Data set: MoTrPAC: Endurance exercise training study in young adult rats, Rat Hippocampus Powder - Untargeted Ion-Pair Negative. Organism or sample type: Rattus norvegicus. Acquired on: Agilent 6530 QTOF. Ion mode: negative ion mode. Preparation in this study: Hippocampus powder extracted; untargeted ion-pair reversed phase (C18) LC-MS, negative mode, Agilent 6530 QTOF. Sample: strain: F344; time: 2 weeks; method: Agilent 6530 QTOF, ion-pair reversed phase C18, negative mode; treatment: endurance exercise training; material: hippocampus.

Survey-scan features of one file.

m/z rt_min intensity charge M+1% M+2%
234.974 2.04 1.5e3 - - -
588.962 2.04 1.2e3 - - -
609.055 2.04 1.2e3 - - -
492.993 2.04 1.1e3 - - -
408.961 2.04 9.9e2 - - -
738.964 2.04 9.7e2 - - -
479.006 2.06 2.1e3 - - -
1038.933 2.06 1.8e3 - - -
414.978 2.06 1.4e3 - - -
796.956 2.06 1.2e3 - - -
674.943 2.06 1.1e3 - - -
656.957 2.08 1.4e3 - - -
720.978 2.08 1.3e3 - - -
670.959 2.08 1.0e3 - - -
556.971 2.09 1.8e3 - - -
480.986 2.09 1.7e3 - - -
621.000 2.09 1.4e3 - - -
474.970 2.11 1.7e3 - - -
486.220 2.18 1.7e3 - - -
580.171 2.18 9.8e2 - - -
180.067 2.19 3.1e3 - - -
568.223 2.19 1.8e3 - - -
530.186 2.19 1.8e3 - - -
409.129 2.19 1.7e3 - - -
480.202 2.19 1.7e3 - - -
536.211 2.19 1.3e3 - - -
415.148 2.19 1.1e3 - - -
683.262 2.19 1.1e3 - - -
215.065 2.21 2.1e3 - - -
491.132 2.21 2.1e3 - - -
333.143 2.21 1.8e3 - - -
562.205 2.21 1.6e3 - - -
289.184 2.21 1.6e3 - - -
250.952 2.21 1.6e3 - - -
612.193 2.21 1.5e3 - - -
492.240 2.21 1.2e3 - - -
146.967 2.23 1.1e3 - - -
446.070 2.23 1.0e3 - - -
325.041 2.24 1.5e3 - - -
236.004 2.24 1.4e3 - - -
